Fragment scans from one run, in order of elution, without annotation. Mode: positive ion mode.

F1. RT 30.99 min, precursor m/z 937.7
intense (30-100%)	639.4 641.5 655.4
moderate (5-30%)	640.3 653.5 741.7 782.6 802.5 878.0 890.8
faint (0-5%)	319.3 357.4 653.0 666.9 680.9 694.1 779.9 783.5 854.4 878.6

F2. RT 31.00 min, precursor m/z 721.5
intense (30-100%)	469.1 493.2 661.5
moderate (5-30%)	309.2 331.2 337.2 343.3 449.0 467.7 469.6 509.3 537.5 584.7 595.0 601.3 632.2 635.2 641.8 642.4 652.9 662.6 663.3 721.3 721.9
faint (0-5%)	235.2 287.4 441.3 493.9 516.8 600.7 609.6 615.6 647.4 685.4 686.4 698.0

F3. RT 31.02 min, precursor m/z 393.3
intense (30-100%)	281.2 393.2
moderate (5-30%)	334.5 375.1
faint (0-5%)	134.2 147.0 170.2 174.2 175.2 187.1 207.2 208.9 231.2 254.2 256.7 259.2 266.4 268.8 271.1 275.0 285.0 294.4 295.4 308.3 311.9 319.2 322.3 325.0 335.1 343.5 346.7 350.2 353.0 365.1 365.7 376.3

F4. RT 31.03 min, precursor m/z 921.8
intense (30-100%)	921.7
moderate (5-30%)	861.4 903.7
faint (0-5%)	318.9 319.5 495.6 602.5 605.3 606.9 638.5 639.2 653.8 663.4 679.3 684.9 722.5 794.7 797.3 801.3 801.8 805.4 847.1 874.9 885.4

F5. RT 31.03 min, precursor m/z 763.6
intense (30-100%)	393.2 698.9 703.5
moderate (5-30%)	294.1 394.2 429.6 448.4 452.3 483.9 486.3 511.1 518.4 527.5 533.2 559.1 575.2 591.5 599.4 600.4 601.8 602.4 604.5 626.7 643.4 644.3 646.8 647.5 655.1 656.1 657.2 691.0 694.7 701.2 710.0 716.9 719.5

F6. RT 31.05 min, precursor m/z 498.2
intense (30-100%)	336.3 498.5
moderate (5-30%)	217.0 284.9 319.0 337.2 338.1 348.1 353.1 374.2 380.4 385.2 387.3 398.6 403.1 409.1 414.6 416.2 424.8 437.4 438.4 439.4 442.4 453.4 456.2 479.2 480.3 480.8
faint (0-5%)	143.0 155.1 328.4 335.6 356.4 358.4 378.0 455.6

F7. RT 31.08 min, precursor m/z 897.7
intense (30-100%)	613.7 641.5
moderate (5-30%)	319.3 321.2 490.8 579.8 601.4 613.1 615.4 616.0 640.5 645.2 762.5 780.4 782.4 839.4
faint (0-5%)	408.2 577.8 599.7 602.6 616.7 626.5 642.3 656.4 659.5 711.5 756.1 768.6 770.9 781.0 812.8

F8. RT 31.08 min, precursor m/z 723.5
intense (30-100%)	723.5
moderate (5-30%)	439.1 469.3 543.3 602.8 603.4 655.0 663.5 677.4 706.1
faint (0-5%)	329.3 339.3 375.2 397.1 413.4 421.6 470.3 487.5 489.1 494.3 518.7 521.6 529.5 541.7 556.3 572.0 596.9 600.2 641.5 644.6 653.6 661.4 665.4 687.1 687.9 705.4

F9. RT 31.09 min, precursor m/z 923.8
intense (30-100%)	319.2 625.5 640.6 641.4 642.5 643.1
moderate (5-30%)	306.4 320.2 321.3 323.0 527.3 537.4 593.6 615.7 623.4 627.6 629.7 639.6 667.4 749.8 751.1 789.8 853.8 865.1 865.7 867.7
faint (0-5%)	535.0

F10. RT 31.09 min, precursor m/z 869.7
intense (30-100%)	319.2 613.5
moderate (5-30%)	390.2 428.4 506.7 533.6 614.5 762.5 793.5 810.6 823.8 852.6 869.8
faint (0-5%)	475.3 582.9 666.6 675.4 734.0 734.6 761.0 785.7 834.5

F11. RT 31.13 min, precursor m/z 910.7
intense (30-100%)	613.3 910.6
moderate (5-30%)	501.8 626.5 627.5 653.5 654.4 866.3
faint (0-5%)	319.3 461.6 529.5 603.4 604.5 611.4 614.7 625.5 633.7 639.6 655.5 790.5 794.9 850.4 852.4 876.6 891.7 892.5

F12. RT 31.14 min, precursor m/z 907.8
intense (30-100%)	625.5 848.3
moderate (5-30%)	603.4 608.7 626.5 788.5 889.8 893.3
faint (0-5%)	333.3 532.3 575.4 594.1 623.5 642.4 668.4 671.2 678.6 690.6 756.7 771.7 826.8 828.7 845.2 847.4 849.0 890.8 907.9

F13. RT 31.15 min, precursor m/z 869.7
intense (30-100%)	319.2 520.6 587.5 611.4 613.4 614.5 615.5 799.5 811.6 841.6
moderate (5-30%)	284.3 571.3 601.5 649.4 659.5 684.2 700.1 734.8 751.6 789.2 802.7 803.5 816.0 817.4 825.5
faint (0-5%)	273.0 321.3 358.9 573.3 709.8 827.9

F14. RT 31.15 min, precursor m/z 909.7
intense (30-100%)	909.6
moderate (5-30%)	613.5 625.5 626.5 653.4
faint (0-5%)	495.1 588.9 593.3 594.3 600.7 604.5 609.4 611.2 617.7 631.6 642.3 655.2 675.6 704.4 721.2 723.8 729.7 739.6 761.8 788.2 821.5 824.9 845.6 849.1 849.6 855.4 865.5

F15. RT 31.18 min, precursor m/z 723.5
intense (30-100%)	308.2 413.3 439.4 496.5 506.4 512.3 607.1 641.0 664.4 665.4 678.3 706.2 723.8
moderate (5-30%)	341.3 347.1 415.3 431.2 440.3 452.2 452.7 488.7 540.3 556.5 573.8 588.5 598.6 599.6 604.0 606.2 638.7 639.3 642.0 642.9 655.9 656.6 680.2

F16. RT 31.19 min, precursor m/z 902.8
intense (30-100%)	603.6 604.5 885.3
moderate (5-30%)	376.8 408.1 477.5 501.3 509.5 563.2 605.8 607.5 618.8 641.7 669.6 775.5 783.3 785.5 835.6 843.5 872.8 875.0 886.3
faint (0-5%)	485.4 526.5 568.3 576.6 593.4 647.5 766.2 826.1 833.8 869.5 887.0

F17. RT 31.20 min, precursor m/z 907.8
intense (30-100%)	907.6
moderate (5-30%)	787.4 847.3
faint (0-5%)	275.8 413.4 466.0 591.4 596.3 603.6 605.6 606.5 607.3 611.6 625.5 634.6 643.4 650.8 651.3 669.4 727.4 739.0 745.7 770.8 771.7 775.3 807.8 862.4 863.2 889.6

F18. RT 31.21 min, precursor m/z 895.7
intense (30-100%)	895.6
moderate (5-30%)	835.3 896.1
faint (0-5%)	357.1 372.9 503.5 613.6 638.6 639.5 665.1 775.3 842.3 877.0

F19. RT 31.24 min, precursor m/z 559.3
intense (30-100%)	202.2 267.2 355.2 365.0 369.2 381.3 423.1 442.5 443.3 477.7 490.8 513.0 514.6 516.2 523.3 530.3 540.4 541.3 542.2 559.0
moderate (5-30%)	260.1 348.3 372.5 377.9 380.3 383.1 423.9 431.2 435.5 440.9 441.7 491.3 495.4 499.2 500.4 520.5

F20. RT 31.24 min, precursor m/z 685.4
intense (30-100%)	334.2 383.3 524.4 581.5 668.6 685.5
moderate (5-30%)	278.0 316.3 338.1 414.6 442.4 452.6 474.4 517.6 518.4 520.5 525.0 529.0 545.3 547.5 555.3 560.5 570.0 572.3 582.5 598.6 600.4 601.1 608.5 617.5 618.8 626.4 628.2 649.7 658.6 669.4

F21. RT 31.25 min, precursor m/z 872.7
intense (30-100%)	872.7
moderate (5-30%)	615.5
faint (0-5%)	259.3 320.3 326.3 344.5 416.1 467.7 502.2 502.7 558.5 566.6 573.2 599.6 600.8 601.8 614.4 616.4 617.6 670.9 684.7 754.2 803.5 804.3 812.6 819.3 836.8 845.2 854.7

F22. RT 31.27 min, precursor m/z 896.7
intense (30-100%)	896.6
moderate (5-30%)	319.2 613.5 639.6
faint (0-5%)	319.7 577.5 594.3 599.7 615.5 666.8 723.3 760.7 770.8 779.3 828.7

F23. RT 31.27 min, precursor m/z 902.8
intense (30-100%)	603.6
moderate (5-30%)	281.8 339.2 421.5 449.7 567.6 585.4 604.5 663.6 786.4 808.5 820.6 833.5 885.5
faint (0-5%)	355.2 580.3 603.0 644.4 647.3 774.7 787.0 834.3 842.5

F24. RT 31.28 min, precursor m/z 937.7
intense (30-100%)	642.5
moderate (5-30%)	539.2 575.4 587.2 639.1 639.7 640.6 641.5 654.6 655.6 656.8 765.3 773.2 785.8 803.5 854.6 879.6 883.2 885.5 910.8 921.2
faint (0-5%)	658.1 666.4 779.1 821.8

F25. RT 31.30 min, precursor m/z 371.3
intense (30-100%)	128.9 146.9 240.8 259.1
moderate (5-30%)	111.0 202.0 254.8 258.6 290.3 329.1 353.1 355.1 371.4
faint (0-5%)	175.4 193.0 228.2 230.1 235.0 241.4 246.2 247.0 267.8 301.2 316.4 324.8 328.2 335.0 343.3 353.8 356.3

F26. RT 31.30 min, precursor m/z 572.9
intense (30-100%)	318.9
moderate (5-30%)	317.0 317.9 555.0 572.6
faint (0-5%)	291.4 368.7 435.5 436.8 504.6 529.3 537.3 554.1

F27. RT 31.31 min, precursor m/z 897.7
intense (30-100%)	319.3 321.2 614.3 641.4 642.5
moderate (5-30%)	320.3 322.3 434.9 524.4 533.8 592.2 593.6 599.5 600.8 615.4 616.8 632.7 653.2 678.6 731.1 763.1 767.5 769.7 779.4 781.5 783.3 822.7 827.4 831.6 853.7 874.8 876.2 880.6
faint (0-5%)	339.5 700.4 801.4

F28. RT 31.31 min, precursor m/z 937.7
intense (30-100%)	937.6
moderate (5-30%)	640.6 938.1
faint (0-5%)	335.2 571.5 583.5 598.5 638.4 639.4 641.6 653.5 654.6 655.7 665.4 747.3 811.6 813.1 816.5 817.5 868.6 877.0 877.6 889.9 928.8

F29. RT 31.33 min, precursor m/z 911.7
intense (30-100%)	911.6
moderate (5-30%)	613.5 614.5 654.4
faint (0-5%)	274.3 319.5 320.1 333.2 454.4 615.4 627.4 628.8 630.7 653.6 655.7 679.3 707.0 734.9 749.0 774.8 775.8 791.5 795.4 810.9 826.8 842.9 851.5 852.0 864.6 887.8 893.5

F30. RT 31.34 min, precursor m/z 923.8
intense (30-100%)	639.4 641.5
moderate (5-30%)	319.2 321.3 640.7 667.5 771.6 856.7 864.6 923.8
faint (0-5%)	320.4 370.7 583.5 603.5 627.7 629.5 648.7 653.2 655.6 710.8 754.1 787.9 788.8 877.8 888.1 906.3

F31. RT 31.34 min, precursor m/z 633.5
intense (30-100%)	321.3 377.4
moderate (5-30%)	258.2 283.0 297.2 305.3 435.2 447.7 455.3 457.9 507.4 509.5 515.7 523.5 546.5 547.7 553.4 554.6 565.4 573.2 575.3 591.9 594.3 595.5 597.2 602.5 614.8 633.6
faint (0-5%)	407.1 503.7 514.9 530.9 535.1 574.2 587.6 606.5

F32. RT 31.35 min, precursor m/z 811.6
intense (30-100%)	811.8
moderate (5-30%)	413.3 499.4 527.3 541.4 555.5 639.5 641.3 653.7 674.9 684.6 694.0 695.3 731.1 751.4 753.4 767.0 767.6 782.5 783.4
faint (0-5%)	322.1 419.0 445.3 529.5 579.1 631.3 691.4 693.4 712.6 749.4 757.6 774.3

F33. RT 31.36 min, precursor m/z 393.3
intense (30-100%)	281.2 393.3
faint (0-5%)	199.2 253.0 271.3 276.9 335.1 336.8 347.3 364.2 375.2

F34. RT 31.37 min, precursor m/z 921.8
intense (30-100%)	921.7
moderate (5-30%)	861.5
faint (0-5%)	566.3 621.3 624.2 625.7 637.6 638.6 639.3 640.4 730.9 741.6 747.0 747.8 756.9 784.4 793.4 859.3 863.5 883.2 885.6 903.3 903.9

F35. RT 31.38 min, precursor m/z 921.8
intense (30-100%)	639.4
moderate (5-30%)	319.1 640.3 786.6 806.5 840.9 862.4 878.6 922.0
faint (0-5%)	580.1 612.3 625.6 653.7 658.2 707.4 718.7 756.5 802.6 822.5 858.9 904.2

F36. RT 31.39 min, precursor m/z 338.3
intense (30-100%)	303.3 321.2
moderate (5-30%)	149.0 177.1 226.1 240.2 254.2 256.2 268.3 282.2
faint (0-5%)	109.0 111.0 123.0 135.0 139.1 142.0 156.1 163.0 167.0 170.1 184.1 191.1 195.1 198.1 205.1 212.1 247.2 251.2 320.3 338.3

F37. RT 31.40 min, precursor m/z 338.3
intense (30-100%)	303.3 304.3 321.3 322.2
moderate (5-30%)	163.1 226.2 227.2 240.2 255.2 256.2 257.2 268.2 283.3
faint (0-5%)	121.2 123.0 125.0 128.1 135.1 137.1 149.2 149.9 151.1 164.1 177.0 184.2 192.3 198.2 212.2 213.1 222.1 234.2 241.1 254.2 269.3 282.3 296.0

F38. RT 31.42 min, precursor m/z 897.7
intense (30-100%)	613.4 615.5 641.4
moderate (5-30%)	319.4 321.3 614.6 616.5 640.4 642.5 660.5 782.6 830.4 880.4
faint (0-5%)	295.3 320.3 488.6 511.2 591.3 594.9 601.1 619.5 673.3 722.2 781.7 845.3

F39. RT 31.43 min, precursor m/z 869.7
intense (30-100%)	319.4 613.5
moderate (5-30%)	467.7 510.3 511.1 524.9 530.8 551.4 582.1 600.6 614.7 632.6 692.6 712.7 719.6 724.7 733.5 734.8 742.0 750.2 769.6 801.4 802.6 811.7 825.7 839.5 852.4
faint (0-5%)	388.3 529.5 573.5 587.6 826.9 835.8

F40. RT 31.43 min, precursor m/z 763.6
intense (30-100%)	393.3 703.5 719.6 745.5
moderate (5-30%)	257.3 329.1 349.2 506.4 509.6 527.4 540.4 575.5 601.3 604.5 607.2 611.1 617.3 626.8 627.8 643.3 646.2 655.7 656.3 667.2 694.6 695.1 695.7 699.5 701.8 705.6 707.4 710.4 718.2 727.0 746.4 763.8

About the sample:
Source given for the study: sea water
Mass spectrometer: TSQ Vantage (Thermo Scientific)
Method: reverse phase LC, TSQ Vantage SRM, ESI
Setting: coastal bay, surface water
Material: surface seawater
Study: MetaboLights MTBLS293 - GNPS Metabolites from surface seawater collected in Narragansett Bay
